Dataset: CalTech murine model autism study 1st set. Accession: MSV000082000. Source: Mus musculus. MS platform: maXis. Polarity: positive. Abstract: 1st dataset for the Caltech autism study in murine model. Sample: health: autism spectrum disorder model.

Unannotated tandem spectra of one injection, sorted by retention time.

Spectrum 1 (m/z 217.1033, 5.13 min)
No.	Mass	Abund
1	217.1047	100.0
2	179.0117	7.0
3	177.0823	7.6
4	174.9825	7.3
5	171.9492	7.6
6	171.1336	6.5
7	161.9826	7.6
8	156.8614	13.5
9	155.9910	10.7
10	152.9758	6.7
11	140.0014	13.8
12	132.9750	7.9
13	132.8867	6.5
14	129.9997	10.7
15	125.0959	9.3
16	109.0299	9.0
17	98.9897	11.5
18	98.9738	13.2

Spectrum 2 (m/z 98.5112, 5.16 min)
No.	Mass	Abund
1	88.0151	40.5
2	87.0054	100.0

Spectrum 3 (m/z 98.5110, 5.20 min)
No.	Mass	Abund
1	77.9984	100.0

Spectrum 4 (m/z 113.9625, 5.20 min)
No.	Mass	Abund
1	113.9630	100.0
2	100.9407	8.8
3	90.9478	42.4

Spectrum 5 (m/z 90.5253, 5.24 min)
No.	Mass	Abund
1	88.0224	26.9
2	88.0071	6.2
3	87.0034	100.0
4	77.9964	17.7

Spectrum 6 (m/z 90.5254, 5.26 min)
No.	Mass	Abund
1	88.0239	19.8
2	87.0553	14.3
3	87.0036	100.0
4	82.9958	5.0
5	77.9995	30.6

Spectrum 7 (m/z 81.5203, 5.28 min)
No.	Mass	Abund
1	79.0683	4.3
2	79.0166	100.0
3	76.5168	6.7

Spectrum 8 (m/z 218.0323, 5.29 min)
No.	Mass	Abund
1	213.9894	32.8
2	195.0660	59.7
3	195.0213	100.0
4	194.9893	53.7
5	186.0879	55.3
6	185.0199	44.8
7	179.1158	25.4
8	176.9773	34.3
9	159.0293	55.3
10	158.1510	37.3
11	158.0160	40.3
12	140.0006	74.7
13	134.9645	22.4
14	132.9668	22.4
15	131.0008	32.8
16	128.9869	28.4
17	101.9476	31.4
18	97.0601	40.3

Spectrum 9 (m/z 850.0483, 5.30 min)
No.	Mass	Abund
1	850.0502	38.2
2	808.9841	13.4
3	807.9974	100.0
4	764.9249	8.7
5	757.4005	11.1
6	755.1050	8.7
7	673.4932	10.8
8	660.7794	8.7
9	656.9893	8.7
10	650.8463	10.5
11	636.0129	9.9
12	484.0131	9.3
13	462.0095	8.7
14	451.9415	10.2
15	342.9581	14.3
16	319.9234	8.5
17	299.9321	9.0
18	189.0754	11.1

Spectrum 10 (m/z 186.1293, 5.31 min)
No.	Mass	Abund
1	186.1296	20.7
2	167.1100	12.9
3	165.9812	14.7
4	163.1143	100.0
5	163.0196	39.2
6	163.0000	17.5
7	145.1041	34.6
8	145.0303	19.8
9	144.9832	18.9
10	144.1023	17.5
11	143.9960	19.8
12	143.0086	12.9
13	141.0595	13.8
14	127.0928	14.7
15	101.9461	12.4
16	99.9691	12.9
17	98.9726	19.8
18	75.0259	12.9

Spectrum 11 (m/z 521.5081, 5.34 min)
No.	Mass	Abund
1	519.2881	7.8
2	519.0146	6.5
3	510.5229	8.3
4	507.4998	45.5
5	502.1771	5.7
6	498.9891	18.3
7	498.4955	100.0
8	498.4145	5.7
9	451.0298	9.1
10	426.9525	6.3
11	414.4630	6.3
12	412.0228	9.8
13	397.0950	5.4
14	386.4703	6.5
15	386.4451	5.9
16	317.0474	5.4
17	201.1301	6.5
18	192.9917	5.4

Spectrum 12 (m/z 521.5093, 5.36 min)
No.	Mass	Abund
1	507.9953	28.4
2	507.4967	33.3
3	507.4671	27.6
4	499.5043	21.0
5	498.9926	23.5
6	498.4915	100.0
7	478.9589	21.4
8	473.0286	14.0
9	451.4820	13.6
10	406.9331	12.3
11	395.4866	13.6
12	393.2374	18.1
13	386.9866	12.8
14	309.1224	12.8
15	304.9685	12.8
16	295.9373	11.9
17	241.9396	11.5
18	214.9190	12.8

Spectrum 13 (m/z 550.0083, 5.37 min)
No.	Mass	Abund
1	541.0056	13.4
2	540.5096	19.5
3	531.9942	14.7
4	531.5047	64.1
5	528.0001	27.7
6	526.9949	100.0
7	526.5083	23.8
8	524.2720	14.7
9	519.0222	16.5
10	500.0354	14.7
11	493.0264	15.1
12	473.9790	13.9
13	415.9931	13.0
14	350.9432	14.3
15	321.9305	17.3
16	247.9351	22.9
17	229.0874	16.5
18	115.9580	35.1

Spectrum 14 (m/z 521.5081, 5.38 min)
No.	Mass	Abund
1	510.1267	17.8
2	508.8474	21.2
3	507.5009	57.6
4	498.9899	28.4
5	498.4965	100.0
6	480.0362	15.3
7	477.2820	12.7
8	468.0505	20.3
9	442.4824	11.9
10	416.9720	13.6
11	395.4698	13.1
12	391.0055	15.3
13	324.0402	11.9
14	268.9258	11.9
15	249.0918	12.3
16	217.0755	13.6
17	212.9546	11.9
18	212.9381	12.7

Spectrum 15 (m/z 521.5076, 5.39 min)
No.	Mass	Abund
1	509.9956	15.7
2	508.0229	23.2
3	507.4937	43.7
4	498.9980	26.2
5	498.4945	100.0
6	457.9483	10.2
7	414.4769	10.5
8	406.9184	9.9
9	399.2072	13.0
10	399.0305	9.0
11	381.8147	9.0
12	357.1529	11.7
13	329.9786	8.7
14	320.0201	9.6
15	286.9312	9.0
16	255.8145	9.0
17	214.9903	8.7
18	210.0933	14.5

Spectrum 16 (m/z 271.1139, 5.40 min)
No.	Mass	Abund
1	271.1153	100.0
2	263.0095	14.4
3	259.1135	4.9
4	235.2057	9.8
5	230.0398	6.3
6	217.1530	12.3
7	201.0812	11.9
8	198.9940	8.8
9	179.0374	8.8
10	178.9310	8.1
11	155.0855	8.4
12	140.0678	7.4
13	119.0834	8.4

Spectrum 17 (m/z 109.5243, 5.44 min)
No.	Mass	Abund
1	99.9446	12.3
2	96.0096	14.6
3	87.0031	100.0
4	86.0085	29.1
5	82.9941	14.1
6	81.0178	18.2
7	77.9977	26.8

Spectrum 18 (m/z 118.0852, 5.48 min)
No.	Mass	Abund
1	118.0850	100.0
2	117.9582	5.9
3	117.0696	19.8

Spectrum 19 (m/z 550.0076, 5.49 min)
No.	Mass	Abund
1	541.0051	30.5
2	538.5089	15.0
3	528.9988	28.5
4	527.4904	31.3
5	526.9989	100.0
6	526.5117	64.2
7	519.4965	31.7
8	519.0015	11.8
9	511.0065	21.1
10	505.4904	12.2
11	470.9818	15.4
12	430.9997	11.4
13	426.9491	11.8
14	375.1709	11.8
15	259.9809	11.8
16	238.9615	11.4
17	230.0436	14.2
18	130.9981	13.4

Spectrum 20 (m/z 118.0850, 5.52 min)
No.	Mass	Abund
1	118.0853	100.0
2	115.0378	8.6
3	91.0512	13.6
4	76.9254	5.9

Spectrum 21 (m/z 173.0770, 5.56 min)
No.	Mass	Abund
1	173.0771	100.0
2	170.0688	6.7
3	161.0644	9.9
4	160.0620	9.6
5	158.9306	9.9
6	150.0132	14.6
7	149.9381	17.5
8	148.9987	8.9
9	146.0203	7.6
10	145.0991	9.9
11	132.9576	8.0
12	132.0054	17.2
13	131.9325	7.6
14	130.9946	6.7
15	130.9640	10.2
16	130.0545	8.3
17	117.0673	8.3
18	87.9819	6.4

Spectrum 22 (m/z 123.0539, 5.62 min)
No.	Mass	Abund
1	123.0546	100.0
2	113.9621	11.6
3	99.9483	2.3
4	80.0485	2.1
5	79.0148	5.8

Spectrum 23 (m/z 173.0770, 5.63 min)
No.	Mass	Abund
1	173.0763	100.0
2	170.9897	7.1
3	162.0730	8.0
4	155.9820	7.7
5	154.9600	10.5
6	149.9425	22.2
7	149.0046	7.4
8	145.9903	12.2
9	145.1044	8.5
10	139.0205	8.0
11	133.9297	13.7
12	132.0017	10.5
13	131.9299	23.6
14	131.0031	10.8
15	130.0646	8.5
16	121.0047	6.8
17	117.0685	9.1
18	113.9865	7.4

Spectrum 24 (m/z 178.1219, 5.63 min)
No.	Mass	Abund
1	178.1199	100.0
2	172.9814	6.8
3	167.0553	7.5
4	163.9328	7.5
5	159.0767	9.8
6	151.1079	9.4
7	149.0098	7.8
8	146.1295	4.2
9	130.0267	8.8
10	97.9935	11.4
11	93.0681	11.1

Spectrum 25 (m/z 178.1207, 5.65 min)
No.	Mass	Abund
1	178.1204	100.0
2	161.0762	5.5
3	160.0108	4.0
4	159.0049	7.5
5	145.0983	4.6
6	138.0547	4.6
7	136.9911	5.9
8	136.9097	6.2
9	131.9922	5.1
10	128.9855	3.5
11	123.0274	5.7
12	119.0497	22.0
13	118.9412	4.6
14	102.0536	5.5

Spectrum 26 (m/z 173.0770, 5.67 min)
No.	Mass	Abund
1	173.0760	100.0
2	166.9693	13.5
3	158.0526	16.5
4	154.9645	8.2
5	151.9760	7.5
6	150.0119	8.6
7	149.9395	28.8
8	149.0257	14.6
9	140.0308	10.5
10	131.9956	11.2
11	131.9261	9.7
12	130.9917	9.0
13	125.9743	10.9
14	122.0208	9.0
15	117.0702	14.6
16	110.0102	8.6
17	97.0640	8.2
18	80.9895	8.2

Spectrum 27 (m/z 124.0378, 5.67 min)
No.	Mass	Abund
1	124.0378	100.0
2	113.9630	6.9
3	113.9463	1.5
4	107.0648	2.2
5	99.9439	1.5
6	98.0701	2.9
7	96.0429	2.6
8	88.0226	2.2
9	83.0562	2.1
10	81.0546	2.7
11	80.0509	2.0

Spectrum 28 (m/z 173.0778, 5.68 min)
No.	Mass	Abund
1	173.0779	100.0
2	170.0567	9.0
3	167.9622	6.9
4	162.9806	9.3
5	156.9768	8.4
6	150.0135	7.5
7	149.9599	6.0
8	149.9384	4.2
9	137.9585	7.2
10	131.9992	10.2
11	131.9293	38.4
12	130.9906	7.2

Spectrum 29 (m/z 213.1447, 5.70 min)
No.	Mass	Abund
1	213.1452	100.0
2	195.9812	4.0
3	195.1190	14.7
4	191.9674	5.3
5	190.9105	5.3
6	188.9805	9.7
7	184.9311	4.4
8	179.0541	5.1
9	172.9522	4.6
10	155.1060	4.0
11	151.8546	4.8
12	150.9763	5.9
13	143.9911	4.6
14	137.0006	4.2
15	131.9262	9.9
16	128.9828	5.9
17	119.0831	4.8
18	90.0669	5.3

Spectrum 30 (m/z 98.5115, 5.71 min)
No.	Mass	Abund
1	87.0024	100.0
2	82.0006	48.5

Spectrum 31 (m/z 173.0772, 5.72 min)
No.	Mass	Abund
1	173.0771	100.0
2	170.0333	8.6
3	163.0956	8.9
4	163.0756	6.9
5	162.0651	15.2
6	161.9944	9.2
7	155.9781	10.2
8	150.0133	12.2
9	149.9600	7.6
10	149.9399	15.5
11	149.0253	10.9
12	139.0371	8.6
13	133.0050	19.1
14	132.0049	27.1
15	131.9290	37.0
16	128.9914	6.6
17	128.0557	9.2
18	106.9818	8.3

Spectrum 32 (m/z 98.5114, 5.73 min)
No.	Mass	Abund
1	96.0100	46.9
2	87.0010	100.0
3	77.9981	46.9

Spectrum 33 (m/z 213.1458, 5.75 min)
No.	Mass	Abund
1	213.1460	100.0
2	191.9716	7.2
3	187.0307	7.2
4	176.9736	6.8
5	173.9593	7.6
6	172.9536	8.3
7	171.0307	11.4
8	161.0607	12.1
9	149.9527	4.9
10	148.9753	12.9
11	142.9551	18.2
12	133.0968	6.4
13	130.9636	9.1
14	130.9232	6.4
15	128.9840	8.3
16	125.9843	10.6
17	118.0716	11.4

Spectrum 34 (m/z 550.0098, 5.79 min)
No.	Mass	Abund
1	534.7994	10.4
2	531.5151	23.5
3	528.9935	10.4
4	528.0008	14.5
5	527.5060	25.3
6	526.9976	100.0
7	509.2491	10.4
8	491.9193	10.4
9	486.8724	12.1
10	470.9806	10.7
11	433.4812	11.1
12	374.9497	13.5
13	272.9383	10.4
14	161.0007	20.1
15	140.9933	11.4
16	115.9619	44.6
17	115.9335	11.1
18	110.0690	11.8

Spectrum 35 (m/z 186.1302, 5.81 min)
No.	Mass	Abund
1	186.1273	35.0
2	181.1267	14.1
3	167.1443	12.2
4	167.1039	11.4
5	164.0295	27.8
6	163.1137	100.0
7	163.0195	16.3
8	162.9859	14.1
9	158.0121	32.3
10	151.0668	12.2
11	146.9131	13.7
12	146.0211	26.6
13	145.1040	11.4
14	140.0011	33.1
15	127.0914	13.3
16	113.9630	11.0
17	98.9749	26.2
18	84.9587	14.1

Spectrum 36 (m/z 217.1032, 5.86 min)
No.	Mass	Abund
1	217.1043	100.0
2	212.9981	11.8
3	194.9794	18.4
4	192.9758	9.2
5	177.0024	7.0
6	176.0228	9.2
7	174.9991	10.1
8	174.9496	12.7
9	173.9806	10.1
10	170.0034	10.1
11	159.0107	9.2
12	157.9914	14.0
13	155.9781	7.9
14	152.0345	7.5
15	140.0013	14.5
16	115.9478	13.2
17	98.9764	17.5
18	97.9868	9.6

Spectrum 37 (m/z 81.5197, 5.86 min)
No.	Mass	Abund
1	79.0186	100.0
2	77.0197	14.9
3	76.5173	41.8

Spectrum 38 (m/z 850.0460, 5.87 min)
No.	Mass	Abund
1	850.0411	17.2
2	809.0067	30.8
3	808.0018	100.0
4	700.8727	7.5
5	675.9835	12.1
6	655.9556	9.3
7	634.5579	6.3
8	567.9816	6.3
9	523.9560	7.9
10	488.7525	6.5
11	471.9385	6.5
12	413.8471	7.7
13	378.1948	12.8
14	353.1561	8.6
15	326.1993	8.2
16	285.1264	6.3
17	267.0944	7.0
18	188.9616	7.0

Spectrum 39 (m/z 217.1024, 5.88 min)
No.	Mass	Abund
1	217.1028	100.0
2	194.9797	8.5
3	192.9732	9.6
4	177.9568	11.7
5	176.0241	5.6
6	175.0147	7.7
7	174.9659	7.7
8	174.9488	6.6
9	158.9972	5.8
10	156.9671	6.4
11	149.9585	6.9
12	145.0196	5.8
13	135.0854	7.7
14	134.9305	5.8
15	133.9273	9.6
16	112.9936	6.1
17	97.9899	6.4
18	83.9768	7.4

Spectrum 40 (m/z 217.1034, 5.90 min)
No.	Mass	Abund
1	217.1043	100.0
2	212.9910	6.1
3	204.0750	10.0
4	193.0182	5.8
5	174.9911	7.3
6	173.9811	7.9
7	159.0056	7.0
8	158.0137	8.2
9	151.9391	4.8
10	140.0026	12.1
11	139.0748	7.9
12	133.9622	4.8
13	132.9516	10.0
14	98.9744	7.9
15	74.9271	4.2

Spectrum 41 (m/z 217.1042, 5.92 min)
No.	Mass	Abund
1	217.1025	100.0
2	212.9906	10.9
3	202.9702	7.7
4	193.1368	11.7
5	177.9408	9.3
6	176.9772	13.3
7	175.9750	10.1
8	174.9945	8.1
9	174.9625	12.1
10	173.9773	12.9
11	170.0990	9.3
12	158.9972	11.3
13	158.0132	23.8
14	152.9685	14.1
15	140.0019	20.6
16	132.9607	12.1
17	105.0701	13.7
18	102.0519	14.5

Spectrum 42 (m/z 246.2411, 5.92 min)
No.	Mass	Abund
1	244.2024	56.1
2	226.9993	58.5
3	226.0025	68.3
4	225.0940	73.2
5	222.0771	78.0
6	222.0144	90.2
7	218.1045	75.6
8	217.0179	78.0
9	203.0559	63.4
10	199.1246	53.7
11	184.1972	46.3
12	176.0865	100.0
13	176.0205	53.7
14	161.0101	70.7
15	144.9910	87.8
16	143.0142	48.8
17	130.9971	75.6
18	95.0868	82.9

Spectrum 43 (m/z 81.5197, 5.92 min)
No.	Mass	Abund
1	79.0173	100.0
2	77.0173	12.1

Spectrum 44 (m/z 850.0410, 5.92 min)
No.	Mass	Abund
1	850.0443	76.5
2	809.0103	13.2
3	808.0036	100.0
4	807.9339	17.1
5	756.4862	9.4
6	684.4586	15.3
7	677.0084	11.8
8	675.9821	23.5
9	613.4329	10.9
10	563.9698	14.7
11	524.0734	8.8
12	490.8692	8.2
13	467.2125	8.8
14	348.9749	9.1
15	332.0700	10.3
16	245.9313	8.2
17	194.9325	8.5
18	117.0700	9.4

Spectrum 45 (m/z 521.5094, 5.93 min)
No.	Mass	Abund
1	507.4969	31.8
2	498.9849	14.2
3	498.4916	100.0
4	489.4732	9.5
5	488.9985	9.5
6	480.9202	10.0
7	471.9095	12.3
8	470.8127	9.2
9	460.5235	10.6
10	458.0273	9.7
11	451.0623	11.4
12	391.4629	10.3
13	326.3002	8.9
14	321.9901	12.8
15	293.9353	9.2
16	194.9375	9.5
17	170.9818	12.5
18	117.9947	8.6

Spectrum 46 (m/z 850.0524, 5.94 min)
No.	Mass	Abund
1	850.0490	29.2
2	809.9954	13.3
3	809.0775	7.0
4	809.0056	16.9
5	807.9982	100.0
6	807.9396	12.3
7	803.9477	7.0
8	753.4177	8.0
9	732.6807	7.0
10	695.1072	8.0
11	664.8703	7.8
12	523.9592	7.4
13	511.7425	8.7
14	354.8565	6.8
15	337.1441	7.0
16	266.2876	6.3
17	252.1326	7.2
18	87.0540	6.8

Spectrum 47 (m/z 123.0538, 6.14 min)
No.	Mass	Abund
1	123.0539	100.0
2	113.9588	5.5
3	108.9492	1.6
4	97.9336	3.2
5	91.0161	2.9
6	79.0197	3.5

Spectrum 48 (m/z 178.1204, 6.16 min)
No.	Mass	Abund
1	178.1234	100.0
2	173.9891	6.5
3	154.1675	10.4
4	149.0115	13.6
5	140.9947	9.7
6	137.9599	8.8
7	135.9212	11.0
8	135.0572	8.4
9	119.0471	28.9
10	117.0738	8.1
11	98.9735	14.6
12	97.9971	13.0
13	91.0514	8.1

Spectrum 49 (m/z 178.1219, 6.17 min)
No.	Mass	Abund
1	178.1201	100.0
2	167.0538	4.0
3	165.0027	6.6
4	160.9873	4.0
5	159.0792	4.7
6	159.0085	10.8
7	155.9940	7.0
8	154.9324	3.8
9	140.9986	5.9
10	140.9494	4.7
11	135.9232	4.7
12	117.9932	7.0
13	116.0000	4.9
14	102.9459	5.3
15	101.9488	6.2
16	84.9635	9.1

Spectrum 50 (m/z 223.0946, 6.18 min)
No.	Mass	Abund
1	211.0018	12.0
2	205.1947	9.1
3	205.1062	13.4
4	204.0503	13.4
5	198.0048	8.6
6	180.9503	10.0
7	178.9922	12.0
8	178.1221	12.9
9	161.0566	8.1
10	160.9835	20.1
11	159.0769	8.6
12	158.9966	12.9
13	149.0199	100.0
14	144.9937	27.3
15	141.9610	9.6
16	122.0282	12.9
17	119.0463	14.8
18	109.9897	11.5

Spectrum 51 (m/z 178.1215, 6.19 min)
No.	Mass	Abund
1	178.1194	100.0
2	168.9256	9.4
3	167.0197	7.4
4	166.0658	6.6
5	159.0086	7.7
6	153.9357	8.8
7	151.1125	5.5
8	147.9613	10.2
9	144.9971	8.8
10	140.9984	6.3
11	136.9307	11.0
12	135.9652	15.1
13	130.9992	5.2
14	123.1151	5.0
15	119.0502	6.6
16	113.9650	5.0
17	103.0377	9.9
18	86.9769	8.8

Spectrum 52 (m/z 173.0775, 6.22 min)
No.	Mass	Abund
1	173.0799	100.0
2	165.9684	9.7
3	165.0504	10.1
4	155.9859	10.9
5	151.0364	11.7
6	151.0195	8.9
7	149.9359	21.4
8	149.0011	10.1
9	145.9622	9.3
10	144.9908	15.6
11	139.0064	8.6
12	137.9810	10.1
13	132.9361	8.6
14	132.8871	14.0
15	132.0023	27.2
16	131.9641	13.2
17	131.9290	42.0
18	129.9778	9.3

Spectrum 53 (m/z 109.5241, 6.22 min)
No.	Mass	Abund
1	105.0116	23.0
2	99.9434	15.1
3	87.9901	20.1
4	87.0018	87.1
5	78.0005	100.0

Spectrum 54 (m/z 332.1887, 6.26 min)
No.	Mass	Abund
1	332.1878	100.0
2	314.0859	14.3
3	301.0205	17.3
4	298.9105	19.9
5	285.9650	11.3
6	276.1208	12.5
7	271.1548	12.5
8	258.1213	14.3
9	247.0522	11.7
10	230.1196	11.3
11	212.1113	19.9
12	210.9590	11.7
13	198.0790	15.6
14	195.1450	12.1
15	169.0686	12.5
16	154.1215	21.2
17	125.0296	12.1
18	124.9336	11.3

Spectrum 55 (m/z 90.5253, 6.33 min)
No.	Mass	Abund
1	88.0409	5.2
2	88.0205	28.9
3	87.9894	4.4
4	87.0027	100.0
5	83.0008	11.9
6	79.0140	8.3
7	78.9985	8.8
8	77.9974	14.7

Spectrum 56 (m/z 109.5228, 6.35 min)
No.	Mass	Abund
1	107.1230	11.1
2	96.0081	62.0
3	87.0043	100.0
4	82.9964	15.8
5	79.0144	21.1
6	78.0013	48.5
7	77.0012	14.6

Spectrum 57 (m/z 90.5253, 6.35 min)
No.	Mass	Abund
1	88.0228	39.1
2	87.0023	100.0
3	79.0184	8.0
4	77.9982	35.1
5	77.0109	5.0

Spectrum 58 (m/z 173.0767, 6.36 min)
No.	Mass	Abund
1	173.0782	100.0
2	153.9584	5.9
3	151.9411	5.9
4	150.0088	11.1
5	149.9675	9.0
6	149.9446	11.8
7	141.0231	8.6
8	133.9274	9.0
9	132.1397	4.2
10	132.0040	23.2
11	131.9297	19.4
12	130.9305	6.6
13	130.0547	11.1
14	104.0076	10.4
15	100.1099	5.2
16	98.9726	10.4

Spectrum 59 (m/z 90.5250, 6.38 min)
No.	Mass	Abund
1	88.0040	8.0
2	87.0035	100.0
3	82.9966	9.2
4	80.0000	5.8
5	77.9981	47.7

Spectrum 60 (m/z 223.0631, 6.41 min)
No.	Mass	Abund
1	223.0609	100.0
2	213.0425	5.2
3	211.0170	6.7
4	210.0119	6.5
5	209.0100	16.7
6	208.0328	18.0
7	207.0330	35.4
8	191.0030	14.6
9	188.9594	8.6
10	181.9672	5.0
11	181.1241	5.8
12	180.9760	4.7
13	171.0512	6.1
14	149.0255	4.1
15	139.9979	4.5
16	123.0037	4.0
17	113.9665	4.3
18	104.9899	4.7

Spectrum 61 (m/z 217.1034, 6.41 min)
No.	Mass	Abund
1	217.1035	100.0
2	215.0888	5.6
3	199.0265	7.3
4	194.9667	5.2
5	192.9740	6.5
6	191.0283	8.2
7	184.0090	7.1
8	183.0176	6.9
9	182.0032	6.7
10	167.0761	6.9
11	160.0637	6.9
12	158.0118	14.0
13	148.1012	5.6
14	140.0000	10.7
15	133.9283	5.0
16	116.9945	6.7
17	111.0749	7.3
18	98.9740	7.7

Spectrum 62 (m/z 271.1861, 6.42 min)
No.	Mass	Abund
1	264.9035	80.0
2	260.8823	95.0
3	243.0560	45.0
4	240.9948	57.5
5	240.0138	77.5
6	239.0355	47.5
7	238.0054	70.0
8	236.8875	82.5
9	202.0383	40.0
10	191.9797	37.5
11	188.9199	87.5
12	176.9398	55.0
13	172.9459	50.0
14	165.0926	100.0
15	159.0069	82.5
16	149.0188	47.5
17	134.9727	70.0
18	97.0598	50.0

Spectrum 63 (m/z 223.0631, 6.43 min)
No.	Mass	Abund
1	223.0618	100.0
2	211.9060	6.0
3	207.0314	29.4
4	205.1540	6.0
5	192.9962	6.6
6	189.0245	8.0
7	186.8988	7.4
8	184.9881	9.4
9	181.9843	7.1
10	181.0236	6.6
11	175.9726	8.0
12	165.9455	11.7
13	163.0423	6.3
14	155.9716	6.3
15	141.0997	8.6
16	139.9225	6.0
17	135.0439	9.4
18	98.9724	10.9

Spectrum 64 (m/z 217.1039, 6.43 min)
No.	Mass	Abund
1	217.1036	100.0
2	199.0058	4.8
3	193.0009	6.7
4	184.0170	11.5
5	182.0377	11.5
6	181.9873	7.3
7	177.0067	9.3
8	174.9517	5.7
9	173.9547	6.1
10	170.9929	8.0
11	158.0096	9.9
12	152.9027	8.9
13	151.9414	6.4
14	146.9957	10.2
15	140.9950	6.1
16	139.9993	34.8
17	134.9642	10.5
18	125.0059	8.6

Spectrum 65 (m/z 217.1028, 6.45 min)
No.	Mass	Abund
1	217.1029	100.0
2	205.0830	5.8
3	194.9817	4.7
4	189.0442	11.5
5	176.9792	4.4
6	176.0157	7.9
7	175.9755	5.8
8	174.9575	7.0
9	173.9869	4.7
10	158.0127	13.3
11	153.9727	4.7
12	151.9415	4.7
13	134.8562	4.0
14	133.9688	8.4
15	133.9319	5.1
16	133.0522	7.9
17	132.9552	7.2
18	128.9422	8.2

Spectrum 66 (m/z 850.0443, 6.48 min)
No.	Mass	Abund
1	850.0362	41.0
2	848.2609	8.1
3	847.3943	7.8
4	843.0576	7.6
5	809.0012	30.7
6	808.0012	100.0
7	807.9191	12.0
8	777.3419	7.3
9	730.9539	9.0
10	675.9904	10.2
11	629.9448	7.8
12	544.5982	9.8
13	543.9461	8.1
14	431.9462	8.8
15	359.9362	8.5
16	318.9232	7.3
17	304.9156	11.7
18	140.0722	7.1

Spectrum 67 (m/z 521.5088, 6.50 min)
No.	Mass	Abund
1	516.5081	12.0
2	508.0018	12.4
3	507.4974	58.6
4	498.4938	100.0
5	498.4497	12.0
6	498.0294	14.2
7	474.0525	12.9
8	446.0333	12.0
9	443.0663	13.8
10	425.9277	12.0
11	387.9354	14.7
12	386.4748	14.2
13	383.9118	12.4
14	301.9864	18.7
15	275.9973	15.6
16	271.9742	12.0
17	214.0433	13.3
18	132.9692	16.4

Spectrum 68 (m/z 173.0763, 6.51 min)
No.	Mass	Abund
1	173.0793	100.0
2	167.9843	8.9
3	165.0126	15.4
4	159.9540	14.3
5	155.0298	10.4
6	149.9400	27.0
7	135.9984	7.3
8	133.0795	6.2
9	132.1068	12.7
10	132.0035	47.1
11	131.9310	17.8
12	130.9307	8.1
13	130.0654	12.4
14	130.0100	10.8
15	125.9564	8.1
16	115.9633	10.0
17	98.9471	8.1
18	92.0539	10.0

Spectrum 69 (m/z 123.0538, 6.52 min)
No.	Mass	Abund
1	123.0553	100.0
2	120.9986	5.2
3	115.9440	2.3
4	113.9628	18.9
5	108.9457	4.3
6	106.0688	5.0
7	106.0299	5.7
8	105.0698	4.2
9	100.9406	4.3
10	99.9520	5.4
11	96.0467	5.7
12	95.0501	3.8
13	91.9532	4.9
14	78.0356	4.0
15	75.0092	3.8

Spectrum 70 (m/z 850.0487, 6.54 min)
No.	Mass	Abund
1	850.0436	54.9
2	842.4127	10.5
3	809.0236	18.1
4	808.0004	100.0
5	807.9128	20.4
6	788.8902	9.9
7	675.9894	29.3
8	630.3246	11.5
9	564.9510	11.2
10	563.9575	15.5
11	543.9686	11.2
12	523.9496	17.1
13	492.3417	9.9
14	298.1420	10.5
15	253.1122	10.5
16	246.9211	9.5
17	192.8768	9.2
18	153.0639	10.5

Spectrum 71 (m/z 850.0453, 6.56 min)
No.	Mass	Abund
1	850.0461	17.4
2	848.3431	7.2
3	809.0008	15.3
4	808.9414	8.9
5	807.9980	100.0
6	675.9764	8.3
7	583.9654	7.4
8	523.9604	10.6
9	488.9458	6.4
10	451.9548	16.2
11	393.1698	6.4
12	363.9411	7.0
13	251.1488	7.4
14	226.1341	8.5
15	209.0563	8.7
16	190.0946	6.6
17	181.0960	7.2
18	139.0795	6.4

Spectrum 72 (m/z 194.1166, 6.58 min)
No.	Mass	Abund
1	194.1141	100.0
2	185.0128	6.2
3	183.0909	10.7
4	179.8931	11.0
5	169.9657	8.5
6	169.0081	8.5
7	152.9351	6.2
8	151.9289	4.8
9	140.9735	8.2
10	138.9956	6.5
11	135.0435	54.5
12	129.9867	5.4
13	127.9611	4.2
14	110.9094	4.8
15	82.9403	8.5

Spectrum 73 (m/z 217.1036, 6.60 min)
No.	Mass	Abund
1	217.1051	100.0
2	215.0281	9.4
3	213.9631	6.0
4	194.9930	8.9
5	193.9982	6.5
6	189.1185	7.6
7	177.0449	8.9
8	176.9692	4.7
9	174.9639	16.7
10	157.0161	9.9
11	155.9737	8.9
12	153.0102	9.4
13	143.9657	4.4
14	140.0029	17.2
15	134.9615	6.0
16	134.8857	8.6
17	98.9879	7.8
18	98.9724	7.0

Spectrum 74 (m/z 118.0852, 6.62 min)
No.	Mass	Abund
1	118.0851	100.0
2	98.9754	10.5
